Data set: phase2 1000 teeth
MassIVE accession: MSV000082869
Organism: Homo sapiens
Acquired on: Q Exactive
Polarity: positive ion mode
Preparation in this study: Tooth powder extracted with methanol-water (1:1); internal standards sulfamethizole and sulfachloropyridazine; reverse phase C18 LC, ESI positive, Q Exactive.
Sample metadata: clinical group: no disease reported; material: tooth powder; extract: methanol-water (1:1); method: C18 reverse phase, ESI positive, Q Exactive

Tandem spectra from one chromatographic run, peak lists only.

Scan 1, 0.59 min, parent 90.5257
79.0179(999)
88.0042(114)
88.0231(497)

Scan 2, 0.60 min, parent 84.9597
84.9597(999)
85.0284(128)
85.0396(174)
85.0474(84)
85.0648(33)
85.0759(158)
85.0841(40)

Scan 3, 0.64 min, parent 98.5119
77.9989(99)
81.0335(68)
87.0040(999)
90.9476(136)
96.0092(87)

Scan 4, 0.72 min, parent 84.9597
84.9597(999)
85.0285(97)
85.0396(113)
85.0473(46)
85.0648(30)
85.0760(92)

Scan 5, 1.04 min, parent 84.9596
75.9655(5)
84.9597(999)

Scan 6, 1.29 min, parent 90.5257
79.0180(999)
88.0231(503)

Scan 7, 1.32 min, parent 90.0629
79.0179(999)
87.0040(332)
88.0231(406)
90.0630(138)

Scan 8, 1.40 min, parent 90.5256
79.0180(999)
88.0232(396)

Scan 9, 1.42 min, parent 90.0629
79.0179(999)
87.0041(298)
88.0230(384)
90.0631(141)

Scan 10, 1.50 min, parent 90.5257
79.0179(999)
88.0231(418)

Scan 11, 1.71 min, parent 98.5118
77.9989(78)
87.0040(999)
90.9476(166)
96.0092(92)

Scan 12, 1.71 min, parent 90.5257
79.0179(999)
88.0043(100)
88.0230(394)

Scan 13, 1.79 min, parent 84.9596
84.9597(999)
85.0285(114)
85.0397(133)
85.0479(52)
85.0648(21)
85.0761(90)
85.0839(20)

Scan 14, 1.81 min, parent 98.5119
77.9989(105)
87.0040(999)
90.9476(154)
96.0092(103)

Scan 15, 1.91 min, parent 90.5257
79.0179(999)
88.0231(381)

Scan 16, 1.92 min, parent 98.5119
77.9988(70)
87.0040(999)
90.9476(144)
96.0092(82)

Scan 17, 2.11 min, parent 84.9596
84.9597(999)
85.0284(80)
85.0396(125)
85.0474(37)
85.0648(27)
85.0762(85)
85.0841(14)

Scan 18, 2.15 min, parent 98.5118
77.9989(94)
87.0040(999)
90.9475(132)
96.0092(84)

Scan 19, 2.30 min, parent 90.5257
79.0180(999)
88.0231(617)

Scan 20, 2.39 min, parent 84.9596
84.9597(999)
85.0283(65)
85.0396(162)
85.0474(34)
85.0650(21)
85.0761(100)

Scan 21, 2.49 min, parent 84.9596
84.9597(999)
85.0284(62)
85.0398(112)
85.0645(13)
85.0760(80)
85.0841(14)

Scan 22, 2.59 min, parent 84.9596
84.9596(999)
85.0282(29)
85.0395(109)
85.0646(22)
85.0759(49)
85.0839(16)

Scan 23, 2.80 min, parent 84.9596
84.9597(999)
85.0286(26)
85.0397(107)
85.0649(18)
85.0760(77)
85.0841(13)

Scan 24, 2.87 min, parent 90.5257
79.0179(999)
88.0232(446)

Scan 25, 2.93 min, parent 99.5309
75.0666(388)
79.0180(951)
81.0451(606)
82.0288(733)
82.0652(965)
88.0043(999)
88.0229(666)
97.0094(745)

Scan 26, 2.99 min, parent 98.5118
87.0040(999)
90.9475(185)
96.0092(110)

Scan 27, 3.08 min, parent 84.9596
84.9597(999)
85.0284(35)
85.0396(126)
85.0474(18)
85.0760(114)

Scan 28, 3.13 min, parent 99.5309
79.0179(509)
82.0288(442)
82.0651(465)
83.0127(508)
83.0857(414)
83.8815(266)
88.0042(999)
88.0233(365)

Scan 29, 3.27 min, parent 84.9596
84.9597(999)
85.0284(58)
85.0396(105)
85.0476(23)
85.0760(82)
85.0841(12)

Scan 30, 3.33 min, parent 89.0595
87.0040(999)

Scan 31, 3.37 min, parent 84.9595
84.9597(999)
85.0282(62)
85.0396(89)
85.0475(18)
85.0647(22)
85.0760(129)

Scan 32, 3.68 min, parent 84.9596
84.9597(999)
85.0285(32)
85.0398(133)
85.0470(19)
85.0647(19)
85.0761(132)

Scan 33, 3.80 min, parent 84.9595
80.1083(19)
84.9597(999)

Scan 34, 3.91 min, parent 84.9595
80.9887(18)
84.9597(999)

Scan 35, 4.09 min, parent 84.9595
84.9597(999)
85.0284(89)
85.0398(437)
85.0477(76)
85.0647(75)
85.0760(547)

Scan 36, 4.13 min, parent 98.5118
81.0448(134)
81.0701(62)
87.0040(999)
90.9475(126)

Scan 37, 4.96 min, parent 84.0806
79.6149(57)
84.0807(999)

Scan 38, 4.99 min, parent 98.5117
82.0286(53)
87.0040(999)
90.9476(241)

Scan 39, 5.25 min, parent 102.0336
79.0179(999)
84.0444(403)
85.0282(117)
88.0230(419)

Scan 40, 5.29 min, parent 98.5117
77.0467(104)
81.0700(202)
87.0042(999)
90.9479(126)

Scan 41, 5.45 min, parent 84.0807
77.9972(49)
84.0808(999)

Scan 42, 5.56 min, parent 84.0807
76.2626(55)
84.0809(999)

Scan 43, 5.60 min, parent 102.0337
79.0180(999)
84.0444(541)
85.0285(193)
88.0232(395)

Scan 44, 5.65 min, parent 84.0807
84.0444(999)
84.0557(183)
84.0808(644)

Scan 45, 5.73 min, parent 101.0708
75.1913(52)
101.0710(999)

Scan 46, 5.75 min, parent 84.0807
84.0444(999)
84.0559(156)
84.0808(626)

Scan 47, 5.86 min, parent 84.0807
77.3861(49)
84.0808(999)

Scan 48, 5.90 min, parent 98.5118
81.0443(283)
87.0041(999)
90.9473(264)

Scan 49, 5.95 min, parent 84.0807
83.3734(39)
84.0445(999)
84.0557(231)
84.0808(710)

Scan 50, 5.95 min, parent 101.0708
82.8174(47)
83.6183(47)
83.6965(52)
101.0709(999)

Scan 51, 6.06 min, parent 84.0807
79.5361(48)
84.0809(999)

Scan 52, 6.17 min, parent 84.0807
84.0445(999)
84.0556(238)
84.0809(907)

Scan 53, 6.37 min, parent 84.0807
84.0445(873)
84.0557(298)
84.0638(254)
84.0808(999)

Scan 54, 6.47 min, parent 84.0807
76.9636(48)
84.0808(999)

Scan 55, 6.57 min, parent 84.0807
84.0445(862)
84.0558(276)
84.0639(194)
84.0808(999)

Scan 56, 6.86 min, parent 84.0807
84.0443(511)
84.0556(254)
84.0637(283)
84.0807(999)

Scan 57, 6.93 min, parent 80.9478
79.0544(72)
80.9480(999)

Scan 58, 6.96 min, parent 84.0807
84.0444(403)
84.0556(293)
84.0640(290)
84.0807(999)

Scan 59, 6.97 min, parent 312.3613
88.0756(17)
90.9766(11)
102.0911(11)
256.2629(135)
312.3617(999)

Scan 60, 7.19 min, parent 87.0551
77.9686(18)
82.9133(21)
87.0553(999)

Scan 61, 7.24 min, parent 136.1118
91.0541(999)
136.1119(270)

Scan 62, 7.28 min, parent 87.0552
80.4365(27)
87.0552(999)

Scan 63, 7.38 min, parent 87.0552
87.0552(999)
87.0634(264)
87.0916(285)

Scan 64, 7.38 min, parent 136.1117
91.0541(999)
136.1119(216)

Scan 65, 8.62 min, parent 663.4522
327.0775(312)
383.1403(476)
439.2029(658)
495.2652(999)
551.3274(502)
607.3906(285)
663.4540(61)

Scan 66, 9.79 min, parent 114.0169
81.9959(189)
90.9476(92)
91.0011(999)
100.0062(44)

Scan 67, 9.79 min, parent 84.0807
84.0444(999)
84.0808(253)

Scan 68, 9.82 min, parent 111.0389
77.9988(31)
79.0180(85)
87.0040(398)
88.0041(999)
90.9477(36)
97.0094(464)
99.0135(47)

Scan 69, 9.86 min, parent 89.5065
77.9989(90)
87.0040(999)

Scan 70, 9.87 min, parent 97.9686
77.9988(89)
86.0063(119)
87.0040(999)
90.9476(352)
96.0092(77)

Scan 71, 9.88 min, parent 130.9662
77.9988(139)
87.0040(999)
88.0041(70)
96.0092(46)
99.0136(39)
107.9503(30)
113.9635(791)
125.9609(35)

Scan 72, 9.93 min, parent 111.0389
79.0180(147)
83.0604(30)
87.0041(336)
88.0042(999)
90.9477(32)
94.0286(44)
96.0093(33)
97.0095(539)

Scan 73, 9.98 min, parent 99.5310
79.0181(161)
82.0652(33)
87.0040(155)
88.0042(999)
90.9474(42)
97.0094(386)
